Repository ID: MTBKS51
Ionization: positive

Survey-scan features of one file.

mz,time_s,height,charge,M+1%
425.121,537,6.1e1,-,-
159.963,538,3.6e1,-,-
433.230,539,3.2e1,-,-
419.213,539,7.4e1,-,-
102.014,541,4.1e1,-,-
182.974,541,4.1e1,-,-
432.226,541,9.6e1,-,-
409.146,543,4.5e1,-,-
186.955,543,1.1e2,-,-
149.949,544,2.9e1,-,-
486.080,545,3.4e1,-,-
184.982,546,2.9e1,-,-
154.990,548,4.5e1,-,-
102.012,552,3.8e1,-,-
182.979,552,3.6e1,-,-
169.978,552,2.9e1,-,-
112.016,553,7.5e1,-,-
389.180,554,3.6e1,-,-
432.220,555,5.4e1,-,-
409.146,555,3.7e1,-,-
100.508,556,3.0e1,-,-
242.281,558,8.7e1,1,24
102.013,558,4.0e1,-,-
267.124,558,3.6e1,-,-
409.148,559,3.3e1,-,-
288.285,559,4.3e1,-,-
111.983,560,4.4e1,-,-
149.950,560,2.9e1,-,-
159.964,561,3.4e1,-,-
139.987,561,3.6e1,-,-
154.989,562,5.1e1,-,-
169.978,564,3.2e1,-,-
389.178,565,3.4e1,-,-
432.224,565,5.8e1,-,-
158.002,573,1.1e2,-,-
186.957,573,1.0e2,-,-
154.989,574,5.4e1,-,-
159.967,575,3.6e1,-,-
156.971,575,2.9e1,-,-
169.975,579,3.1e1,-,-
102.012,580,3.8e1,-,-
182.969,582,4.7e1,-,-
242.276,586,4.4e1,-,-
141.959,586,7.7e1,-,-
159.968,587,3.0e1,-,-
242.281,590,4.3e1,-,-
102.012,592,3.2e1,-,-
111.983,601,4.0e1,-,-
346.288,602,3.3e1,-,-
149.952,603,3.7e1,-,-
139.985,603,3.3e1,-,-
241.881,607,2.9e1,-,-
182.978,609,3.7e1,-,-
184.985,611,3.3e1,-,-
101.070,612,3.0e1,-,-
169.974,613,3.1e1,-,-
186.959,614,8.6e1,-,-
184.982,616,4.8e1,-,-
115.966,616,3.2e1,-,-
110.017,618,6.8e1,-,-
141.959,618,6.6e1,-,-
102.012,618,3.3e1,-,-
354.272,620,4.3e1,-,-
141.962,623,6.6e1,-,-
111.982,623,3.2e1,-,-
130.966,627,7.1e1,-,-
154.988,627,4.9e1,-,-
139.988,627,3.9e1,-,-
141.960,632,7.1e1,-,-
182.977,634,4.3e1,-,-
128.950,639,5.5e1,-,-
154.990,642,4.2e1,-,-
139.989,642,4.4e1,-,-
354.274,642,3.2e1,-,-
141.957,643,5.9e1,-,-
182.975,643,4.3e1,-,-
101.072,644,3.0e1,-,-
139.986,645,4.4e1,-,-
149.952,645,3.8e1,-,-
111.985,645,3.0e1,-,-
111.519,645,3.7e1,-,-
184.984,660,3.9e1,-,-
154.986,661,3.5e1,-,-
128.951,662,5.4e1,-,-
143.039,666,3.2e1,-,-
186.955,666,7.6e1,-,-
111.982,667,3.2e1,-,-
182.974,668,3.8e1,-,-
130.008,671,6.2e1,-,-
141.960,673,6.9e1,-,-
182.975,673,5.9e1,-,-
158.000,674,8.8e1,-,-
154.987,674,4.7e1,-,-
149.955,674,3.0e1,-,-
184.983,676,5.2e1,-,-
115.964,679,2.9e1,-,-
186.957,681,7.3e1,-,-
141.958,683,6.6e1,-,-
111.519,685,4.0e1,-,-
143.963,686,3.2e1,-,-
149.955,687,3.1e1,-,-
154.991,689,4.0e1,-,-
115.964,690,3.1e1,-,-
149.951,691,3.6e1,-,-
130.007,693,6.7e1,-,-
184.981,693,4.5e1,-,-
335.269,694,4.2e1,-,-
154.985,695,4.4e1,-,-
130.966,698,4.4e1,-,-
141.959,702,6.2e1,-,-
154.987,702,3.6e1,-,-
143.959,702,3.2e1,-,-
616.438,704,4.2e1,-,-
291.246,704,3.2e1,-,-
410.335,706,4.1e1,-,-
498.386,706,3.8e1,-,-
529.392,706,2.9e1,-,-
379.293,706,4.6e1,-,-
149.951,706,3.4e1,-,-
401.279,706,2.9e1,-,-
186.958,707,6.9e1,-,-
572.420,708,7.4e1,-,-
366.313,708,4.9e1,-,-
441.346,708,3.6e1,-,-
423.322,709,2.9e1,-,-
143.957,710,3.2e1,-,-
335.269,711,6.6e1,-,-
291.242,712,3.6e1,-,-
401.280,712,3.0e1,-,-
410.334,712,5.6e1,-,-
379.295,713,5.5e1,-,-
154.986,713,3.2e1,-,-
396.323,713,6.1e1,-,-
423.317,713,3.6e1,-,-
380.318,713,3.1e1,-,-
186.959,715,6.3e1,-,-
130.965,715,3.7e1,-,-
529.394,715,3.4e1,-,-
366.311,717,5.1e1,-,-
410.337,718,6.1e1,-,-
616.432,718,3.8e1,-,-
485.375,718,3.7e1,-,-
401.280,718,3.1e1,-,-
396.316,719,6.3e1,1,18
586.425,719,3.2e1,-,-
141.959,721,5.4e1,-,-
101.070,721,4.4e1,-,-
423.317,721,4.4e1,-,-
542.406,721,4.4e1,-,-
140.995,723,3.2e1,-,-
149.950,723,3.3e1,-,-
485.363,724,3.7e1,-,-
616.440,725,4.1e1,-,-
182.972,725,4.3e1,-,-
423.321,725,3.9e1,-,-
424.336,725,3.1e1,-,-
440.343,726,1.1e2,-,-
379.292,726,4.7e1,-,-
335.267,727,6.1e1,-,-
379.296,728,5.7e1,-,-
380.317,729,4.1e1,-,-
445.300,729,3.5e1,-,-
143.962,729,3.5e1,-,-
401.272,729,3.0e1,-,-
291.249,730,3.0e1,-,-
498.382,730,6.2e1,-,-
182.969,730,4.4e1,-,-
485.372,731,4.2e1,-,-
529.399,731,3.8e1,-,-
528.392,734,1.2e2,-,-
454.360,734,7.4e1,-,-
115.963,734,3.5e1,-,-
184.984,734,6.2e1,-,-
335.271,735,6.3e1,-,-
113.964,735,6.1e1,-,-
143.957,736,3.7e1,-,-
401.273,736,2.9e1,-,-
616.439,736,4.2e1,-,-
572.417,737,8.5e1,-,-
424.342,737,3.2e1,-,-
291.245,737,3.0e1,-,-
440.345,738,1.1e2,-,-
556.421,738,3.7e1,-,-
154.984,738,3.5e1,-,-
485.366,738,3.4e1,-,-
380.310,738,3.4e1,-,-
529.398,738,3.2e1,-,-
410.336,739,6.7e1,-,-
186.965,739,6.9e1,-,-
468.361,739,2.9e1,-,-
445.298,740,3.1e1,-,-
454.364,741,6.9e1,-,-
366.321,741,6.0e1,-,-
396.322,741,7.3e1,1,28
441.350,741,3.7e1,-,-
424.350,741,3.6e1,-,-
158.002,742,7.9e1,-,-
423.316,742,3.3e1,-,-
396.317,743,6.7e1,-,-
401.273,743,3.8e1,-,-
113.014,743,3.5e1,-,-
454.357,744,6.4e1,-,-
128.953,744,3.1e1,-,-
498.378,745,5.6e1,-,-
141.959,746,5.6e1,-,-
184.983,747,6.1e1,-,-
572.413,747,4.3e1,-,-
102.507,747,2.9e1,-,-
424.344,748,2.9e1,-,-
141.985,749,3.1e1,-,-
205.084,751,3.1e1,-,-
335.276,751,3.6e1,-,-
556.423,751,3.3e1,-,-
572.420,752,3.9e1,-,-
165.986,752,3.3e1,-,-
130.008,753,5.0e1,-,-
184.985,753,7.4e1,-,-
149.952,754,4.1e1,-,-
424.353,754,3.1e1,-,-
556.429,754,5.0e1,-,-
335.268,754,3.9e1,-,-
454.359,755,4.3e1,-,-
498.384,755,3.9e1,-,-
396.319,757,3.8e1,-,-
158.003,757,6.4e1,-,-
182.968,757,6.3e1,-,-
143.959,757,4.2e1,-,-
184.986,758,7.8e1,-,-
556.421,759,4.5e1,-,-
528.390,760,5.0e1,-,-
440.339,760,5.2e1,-,-
143.963,761,4.0e1,-,-
396.329,761,3.7e1,-,-
410.337,761,4.9e1,-,-
154.967,761,3.0e1,-,-
156.990,763,3.1e1,-,-
484.367,764,6.5e1,-,-
440.347,764,5.3e1,-,-
335.271,766,3.8e1,-,-
279.156,766,3.2e1,-,-
512.395,766,5.7e1,1,36
130.008,766,4.1e1,-,-
380.323,766,3.3e1,-,-
468.371,767,4.6e1,-,-
141.957,767,4.6e1,-,-
149.022,768,9.8e1,1,9
396.324,768,3.9e1,-,-
141.984,769,3.9e1,-,-
396.321,770,3.8e1,-,-
279.153,771,4.1e1,-,-
184.984,771,8.9e1,-,-
205.083,771,3.1e1,-,-
484.368,772,6.2e1,1,37
556.418,772,4.7e1,-,-
165.983,772,3.3e1,-,-
143.963,773,4.6e1,-,-
454.371,774,4.1e1,-,-
154.970,774,3.7e1,-,-
600.442,774,2.9e1,-,-
528.402,775,5.3e1,-,-
424.350,775,4.6e1,-,-
572.422,776,3.6e1,-,-
149.951,777,3.3e1,-,-
158.963,777,7.8e1,1,17
614.456,777,3.0e1,-,-
528.390,778,5.1e1,-,-
149.954,778,3.7e1,-,-
600.449,778,3.5e1,-,-
512.396,779,5.1e1,-,-
186.970,779,6.4e1,-,-
113.965,779,3.8e1,-,-
454.353,779,3.7e1,-,-
102.507,779,3.1e1,-,-
182.964,780,7.4e1,-,-
468.366,780,4.4e1,-,-
440.344,781,5.2e1,-,-
140.992,781,4.4e1,-,-
141.983,782,4.2e1,-,-
424.355,782,4.0e1,-,-
140.996,782,3.9e1,-,-
396.324,782,3.8e1,-,-
498.376,782,3.6e1,-,-
165.985,782,3.7e1,-,-
570.425,782,3.4e1,-,-
366.307,783,3.8e1,-,-
614.449,785,3.2e1,-,-
658.484,787,3.0e1,-,-
394.335,787,3.0e1,-,-
556.410,787,3.0e1,-,-
182.966,787,7.9e1,-,-
186.972,787,5.7e1,-,-
142.989,787,3.1e1,-,-
454.360,788,4.1e1,-,-
396.323,788,3.2e1,-,-
140.997,789,4.0e1,-,-
468.373,789,4.3e1,-,-
130.008,790,3.7e1,-,-
366.312,790,3.7e1,-,-
158.000,791,5.4e1,-,-
149.953,791,3.8e1,-,-
335.268,791,3.4e1,-,-
556.417,793,3.9e1,-,-
468.368,794,4.1e1,-,-
572.426,794,3.1e1,-,-
526.405,794,3.4e1,-,-
149.951,798,3.4e1,-,-
165.983,798,3.2e1,-,-
158.960,798,5.6e1,-,-
526.413,798,4.2e1,-,-
512.387,799,4.9e1,-,-
186.974,799,6.1e1,-,-
154.968,799,4.1e1,-,-
102.507,801,3.2e1,-,-
526.404,801,4.4e1,-,-
141.984,801,4.0e1,-,-
366.314,801,3.7e1,-,-
115.965,802,4.6e1,-,-
512.397,802,4.3e1,-,-
702.503,802,3.7e1,-,-
379.297,802,3.0e1,-,-
143.961,803,6.2e1,-,-
528.392,803,5.9e1,-,-
408.344,803,3.3e1,-,-
149.954,804,3.9e1,-,-
340.353,804,3.4e1,-,-
484.368,804,6.4e1,-,-
572.422,804,3.6e1,-,-
335.273,804,3.2e1,-,-
526.414,805,4.8e1,-,-
186.978,806,5.5e1,-,-
141.959,806,4.8e1,-,-
424.351,806,4.0e1,-,-
512.386,806,3.5e1,-,-
158.961,807,5.7e1,-,-
394.336,807,3.1e1,-,-
396.327,807,4.2e1,-,-
140.992,808,4.7e1,-,-
436.375,810,2.9e1,-,-
746.528,810,4.3e1,-,-
366.308,810,4.1e1,-,-
834.582,810,3.6e1,-,-
149.953,811,4.5e1,-,-
182.961,811,8.0e1,-,-
440.347,811,5.7e1,-,-
140.995,811,5.3e1,-,-
335.272,811,3.0e1,-,-
570.438,812,5.4e1,-,-
498.388,812,3.5e1,-,-
410.346,812,6.0e1,-,-
468.375,812,4.5e1,1,32
113.963,812,3.5e1,-,-
182.965,813,8.9e1,-,-
438.367,813,4.4e1,-,-
572.419,813,2.9e1,-,-
141.959,814,4.9e1,-,-
454.367,814,4.6e1,-,-
513.431,815,3.0e1,-,-
165.983,816,3.8e1,-,-
243.882,816,3.2e1,-,-
834.575,817,4.9e1,-,-
570.441,817,5.2e1,1,43
556.419,817,3.5e1,-,-
436.382,817,3.2e1,-,-
556.431,818,3.6e1,-,-
158.964,818,5.5e1,-,-
438.383,818,3.9e1,-,-
424.363,819,4.9e1,1,46
440.347,819,6.2e1,-,-
158.961,819,5.2e1,-,-
154.968,819,4.3e1,-,-
468.369,819,4.3e1,-,-
528.392,820,6.2e1,-,-
639.254,820,3.9e1,-,-
878.609,820,3.3e1,-,-
141.957,820,4.2e1,-,-
366.315,820,3.8e1,-,-
186.972,821,7.4e1,-,-
747.537,821,3.3e1,-,-
452.394,821,3.1e1,-,-
335.270,821,2.9e1,-,-
336.302,821,2.9e1,-,-
512.395,822,4.0e1,-,-
484.374,823,6.0e1,-,-
482.389,823,4.7e1,-,-
791.560,823,3.8e1,-,-
526.408,823,6.2e1,1,40
140.995,824,5.7e1,-,-
452.384,824,4.8e1,1,43
408.353,824,3.9e1,-,-
137.965,824,3.1e1,-,-
394.334,825,3.3e1,-,-
149.022,825,3.2e1,-,-
760.538,825,3.1e1,-,-
366.310,825,4.3e1,-,-
440.350,826,6.0e1,-,-
512.391,826,4.2e1,-,-
659.485,826,3.6e1,-,-
410.346,827,6.3e1,-,-
149.953,827,3.9e1,-,-
835.583,827,3.3e1,-,-
